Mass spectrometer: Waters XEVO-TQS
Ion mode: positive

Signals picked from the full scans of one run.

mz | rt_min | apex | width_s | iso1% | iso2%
810.352 | 10.30 | 1.5e7 | 32 | - | -
810.416 | 10.30 | 1.5e7 | 25 | - | -
810.544 | 10.30 | 1.5e7 | 35 | - | -
810.480 | 10.30 | 1.5e7 | 28 | - | -
810.096 | 10.30 | 1.4e7 | 25 | - | -
810.672 | 10.30 | 1.3e7 | 28 | - | -
536.909 | 10.30 | 1.2e7 | 28 | - | -
709.733 | 10.30 | 9.2e6 | 28 | - | -
824.433 | 10.35 | 1.1e7 | 28 | - | -
824.177 | 10.35 | 1.1e7 | 16 | - | -
710.054 | 10.35 | 1.1e7 | 149 | - | -
824.369 | 10.35 | 1.0e7 | 22 | - | -
810.160 | 10.41 | 1.2e7 | 38 | - | -
824.497 | 10.41 | 1.1e7 | 28 | - | -
824.305 | 10.41 | 1.1e7 | 32 | - | -
824.625 | 10.41 | 1.1e7 | 19 | - | -
536.845 | 10.41 | 1.1e7 | 44 | - | -
824.689 | 10.41 | 9.9e6 | 22 | - | -
537.165 | 10.41 | 9.5e6 | 98 | - | -
536.781 | 10.41 | 8.2e6 | 47 | - | -
536.269 | 10.46 | 1.3e7 | 206 | - | -
686.691 | 10.51 | 9.9e6 | 183 | - | -
612.249 | 10.62 | 1.2e7 | 288 | - | -
485.700 | 10.62 | 1.1e7 | 32 | - | -
535.501 | 10.67 | 1.2e7 | 193 | - | -
622.298 | 10.67 | 9.3e6 | 51 | - | -
578.452 | 10.67 | 8.7e6 | 38 | - | -
536.333 | 10.72 | 1.2e7 | 209 | - | -
622.106 | 10.78 | 8.9e6 | 54 | - | -
430.329 | 10.78 | 8.8e6 | 32 | - | -
534.349 | 10.78 | 8.7e6 | 41 | - | -
622.362 | 10.83 | 9.6e6 | 38 | - | -
542.030 | 10.83 | 8.3e6 | 19 | - | -
536.205 | 10.93 | 1.4e7 | 266 | - | -
490.309 | 10.93 | 9.3e6 | 57 | - | -
686.627 | 10.93 | 9.1e6 | 209 | - | -
535.565 | 10.99 | 1.5e7 | 221 | - | -
534.285 | 10.99 | 1.0e7 | 44 | - | -
687.075 | 10.99 | 9.6e6 | 215 | - | -
709.798 | 10.99 | 9.5e6 | 47 | - | -
334.820 | 10.99 | 8.7e6 | 28 | - | -
534.413 | 10.99 | 8.5e6 | 28 | - | -
389.040 | 10.99 | 7.7e6 | 25 | - | -
571.283 | 11.04 | 9.3e6 | 19 | - | -
577.812 | 11.04 | 8.5e6 | 22 | - | -
516.810 | 11.09 | 1.0e7 | 25 | - | -
536.525 | 11.09 | 9.1e6 | 63 | - | -
832.434 | 11.09 | 8.7e6 | 32 | - | -
611.545 | 11.14 | 1.4e7 | 285 | - | -
760.491 | 11.14 | 8.2e6 | 35 | - | -
831.538 | 11.20 | 7.8e6 | 28 | - | -
535.629 | 11.25 | 1.5e7 | 228 | - | -
612.377 | 11.25 | 1.1e7 | 174 | - | -
833.010 | 11.25 | 8.7e6 | 66 | - | -
832.818 | 11.25 | 8.0e6 | 22 | - | -
430.137 | 11.30 | 8.4e6 | 32 | - | -
542.606 | 11.30 | 8.3e6 | 35 | - | -
536.653 | 11.36 | 9.7e6 | 25 | - | -
760.363 | 11.36 | 8.7e6 | 41 | - | -
832.178 | 11.41 | 1.1e7 | 25 | - | -
536.845 | 11.41 | 9.7e6 | 35 | - | -
577.876 | 11.41 | 8.7e6 | 32 | - | -
571.411 | 11.41 | 8.3e6 | 32 | - | -
760.427 | 11.51 | 9.7e6 | 38 | - | -
687.011 | 11.51 | 8.8e6 | 13 | - | -
535.885 | 11.57 | 1.6e7 | 237 | - | -
831.858 | 11.57 | 1.1e7 | 111 | - | -
516.810 | 11.57 | 9.6e6 | 139 | - | -
490.245 | 11.57 | 8.2e6 | 22 | - | -
430.009 | 11.57 | 8.1e6 | 19 | - | -
536.461 | 11.62 | 9.3e6 | 70 | - | -
388.848 | 11.62 | 8.8e6 | 28 | - | -
612.313 | 11.67 | 1.2e7 | 259 | - | -
609.369 | 11.67 | 9.9e6 | 44 | - | -
388.976 | 11.67 | 9.2e6 | 25 | - | -
388.912 | 11.67 | 8.7e6 | 22 | - | -
832.946 | 11.67 | 8.2e6 | 32 | - | -
760.299 | 11.72 | 1.1e7 | 89 | - | -
388.784 | 11.72 | 1.1e7 | 108 | - | -
832.882 | 11.72 | 8.5e6 | 22 | - | -
536.397 | 11.83 | 1.1e7 | 155 | - | -
831.730 | 11.83 | 9.6e6 | 92 | - | -
612.505 | 11.83 | 8.3e6 | 54 | - | -
577.876 | 11.83 | 7.7e6 | 25 | - | -
430.265 | 11.88 | 9.7e6 | 218 | - | -
760.363 | 11.88 | 8.8e6 | 35 | - | -
536.973 | 11.99 | 8.9e6 | 38 | - | -
832.498 | 11.99 | 8.1e6 | 25 | - | -
389.040 | 12.04 | 1.0e7 | 142 | - | -
389.297 | 12.09 | 1.0e7 | 228 | - | -
542.606 | 12.09 | 9.2e6 | 149 | - | -
331.555 | 12.15 | 9.1e6 | 82 | - | -
460.736 | 12.15 | 8.5e6 | 92 | - | -
832.242 | 12.20 | 8.3e6 | 25 | - | -
570.963 | 12.20 | 8.1e6 | 22 | - | -
832.434 | 12.20 | 8.1e6 | 35 | - | -
831.666 | 12.25 | 1.0e7 | 25 | - | -
389.233 | 12.25 | 1.0e7 | 174 | - | -
389.425 | 12.25 | 9.9e6 | 95 | - | -
832.114 | 12.25 | 9.1e6 | 101 | - | -
